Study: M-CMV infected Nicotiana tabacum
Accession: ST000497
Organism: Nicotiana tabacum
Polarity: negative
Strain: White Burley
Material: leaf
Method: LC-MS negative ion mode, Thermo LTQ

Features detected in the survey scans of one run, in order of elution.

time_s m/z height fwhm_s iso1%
340 412.0 1.6e4 4 26
340 927.6 7.3e3 6 -
340 219.3 8.1e4 3 14
340 941.5 1.1e4 23 -
340 952.8 6.2e3 14 -
341 499.6 2.7e4 2 33
341 677.4 1.4e4 2 48
341 737.7 5.3e3 13 -
341 397.3 5.2e3 6 -
341 379.5 5.1e3 3 -
341 336.5 4.8e4 4 26
341 936.9 3.0e4 6 -
341 645.8 1.7e4 17 -
341 398.1 7.5e3 4 -
341 417.5 7.1e3 37 -
341 816.0 6.7e3 4 -
342 773.3 5.4e5 7 46
342 937.5 1.2e5 8 72
342 404.5 1.2e4 41 -
342 380.1 6.3e3 4 -
342 659.2 6.1e3 3 -
342 821.7 4.9e3 11 -
342 817.0 5.9e3 3 -
343 186.1 3.0e4 93 -
343 525.6 6.8e3 2 36
343 664.6 1.2e4 3 59
343 650.6 9.5e3 2 68
344 318.6 2.1e6 2 18
344 317.7 4.8e5 2 -
344 637.7 8.0e4 2 31
344 636.8 4.4e4 2 -
344 636.0 2.3e4 4 -
344 669.6 1.9e4 5 42
344 764.7 1.3e4 3 -
344 663.9 1.1e4 2 -
344 316.0 1.0e4 1 -
344 763.7 9.7e3 7 -
344 722.7 9.3e3 9 -
344 364.4 7.3e3 3 30
344 836.0 7.1e3 5 59
344 711.0 3.2e4 1 -
344 653.6 1.3e4 3 53
344 667.7 1.0e4 2 52
344 955.8 9.4e3 3 69
344 855.7 8.6e3 6 72
344 515.4 5.9e3 3 43
344 652.8 5.7e3 7 -
345 447.6 1.5e4 24 -
345 697.5 6.8e3 3 -
345 599.4 1.3e4 3 41
345 452.5 7.3e3 2 28
346 615.2 6.2e3 3 -
346 283.3 1.4e6 2 20
346 567.2 4.9e4 2 20
346 594.1 1.2e4 2 32
346 629.3 1.2e4 2 24
346 329.2 7.7e3 3 -
346 729.2 7.6e3 1 53
346 687.2 6.2e3 3 -
346 580.4 5.7e3 2 45
347 352.5 6.1e3 3 -
347 936.8 1.9e4 5 -
347 666.7 6.8e3 4 -
347 750.7 6.3e3 4 -
347 395.6 5.8e3 5 -
347 396.9 5.7e3 8 -
348 760.7 2.2e4 46 43
348 994.1 5.6e3 3 -
348 445.5 8.3e4 47 39
348 403.5 3.6e4 43 -
348 717.7 2.3e4 49 -
348 721.6 1.7e4 8 -
348 350.8 1.0e4 4 -
348 277.4 8.9e3 3 27
348 719.7 8.1e3 41 -
348 515.3 5.6e3 3 -
348 679.2 4.9e3 5 -
348 559.7 2.8e4 38 -
348 309.5 1.0e4 2 -
348 661.8 5.8e3 8 56
349 759.7 3.3e4 47 -
349 658.9 2.0e4 2 -
349 301.1 1.2e4 2 -
349 561.7 7.5e3 36 -
349 807.8 6.4e3 9 -
349 659.7 3.2e4 5 -
349 347.5 3.1e4 50 -
349 227.3 2.1e4 2 19
349 135.0 1.6e4 5 13
349 430.1 6.1e3 4 -
350 695.6 4.9e4 5 36
350 91.0 2.3e4 6 -
350 779.7 1.7e4 5 49
350 772.7 7.8e3 2 -
350 735.7 5.8e3 13 -
350 835.7 4.7e3 12 -
350 311.5 1.9e4 5 24
350 560.7 1.5e4 28 -
350 718.7 1.4e4 40 -
350 459.6 1.1e4 36 41
350 359.5 9.6e3 48 -
350 400.3 6.5e3 5 -
350 829.7 5.0e3 5 63
350 787.9 4.8e3 1 -
351 712.7 2.1e4 7 41
351 429.1 2.1e4 4 -
351 789.6 2.0e4 14 55
351 517.6 1.6e4 36 51
351 385.1 1.4e4 4 30
351 599.4 9.6e3 2 38
351 375.3 5.9e3 9 -
351 401.0 5.0e4 3 23
351 357.2 2.7e4 4 23
351 748.4 1.5e4 7 -
351 356.6 1.0e4 2 -
351 745.3 6.3e5 5 -
351 513.3 5.6e4 5 32
351 788.6 9.6e3 6 -
351 926.8 5.1e3 3 -
351 767.4 4.7e3 9 -
352 485.4 8.8e3 6 28
352 372.9 5.9e3 5 -
352 762.8 5.2e3 28 -
353 746.3 2.6e5 5 29
353 743.7 7.2e4 6 -
353 744.7 8.5e4 7 -
354 93.0 2.1e4 278 -
354 777.6 1.6e4 16 -
354 764.6 5.2e3 4 -
354 805.3 5.2e3 7 -
355 909.4 1.4e4 6 57
355 297.4 6.9e3 3 -
355 480.5 1.2e5 2 31
355 542.0 9.8e3 3 32
355 570.2 8.0e3 2 34
356 886.9 1.7e4 1 -
356 397.1 1.1e4 3 -
356 353.2 1.1e4 2 -
356 873.1 8.4e3 4 -
357 723.6 1.5e4 11 49
357 778.6 8.2e3 15 -
357 527.5 7.3e3 1 49
358 693.5 7.1e4 4 43
358 837.6 7.1e4 3 52
358 599.4 6.5e4 2 34
358 501.6 5.3e3 5 37
359 405.5 9.0e3 6 -
359 817.7 2.8e5 8 43
359 741.6 1.1e5 5 44
360 279.4 1.2e4 3 20
360 397.0 1.2e4 3 22
360 353.2 9.8e3 3 32
361 955.6 6.6e3 3 -
361 396.7 5.9e3 4 -
361 423.5 5.3e3 8 -
361 873.0 7.3e3 6 -
362 907.3 2.0e4 4 48
363 815.7 5.2e5 5 45
364 646.8 4.5e4 31 -
364 620.8 2.1e4 52 49
365 937.4 2.4e4 10 -
365 311.4 2.2e4 2 19
365 184.1 2.2e4 104 -
365 667.5 9.4e3 5 48
365 648.8 7.8e3 17 -
366 937.6 2.0e4 5 -
366 936.8 5.1e3 7 -
367 373.1 3.5e4 3 22
367 938.5 1.8e4 12 -
367 183.2 6.4e3 54 -
368 329.0 2.8e4 2 16
368 747.7 2.2e4 7 48
368 909.1 6.2e3 3 -
368 887.4 1.7e4 5 -
368 372.3 9.3e3 2 -
369 647.8 2.3e4 36 -
369 910.5 6.8e3 14 -
370 887.2 1.9e4 23 -
370 173.0 1.7e4 55 -
370 831.1 5.4e3 5 -
371 874.7 1.4e4 31 -
371 731.7 7.1e3 16 -
371 280.5 4.8e3 2 -
372 112.0 5.7e4 239 -
372 841.7 1.5e4 6 68
373 683.6 2.3e4 5 44
373 329.1 2.0e5 2 21
373 90.9 1.0e5 2 7
373 371.9 2.6e4 3 -
373 185.1 2.2e4 94 -
373 371.2 8.8e3 5 -
373 875.7 8.1e3 25 -
373 911.5 5.3e3 5 -
373 255.3 3.5e5 2 19
373 372.9 3.5e5 2 14
373 134.9 9.6e4 2 5
373 923.6 7.9e4 13 82
373 913.4 4.9e4 5 54
373 328.4 4.4e4 2 -
373 659.2 3.7e4 2 -
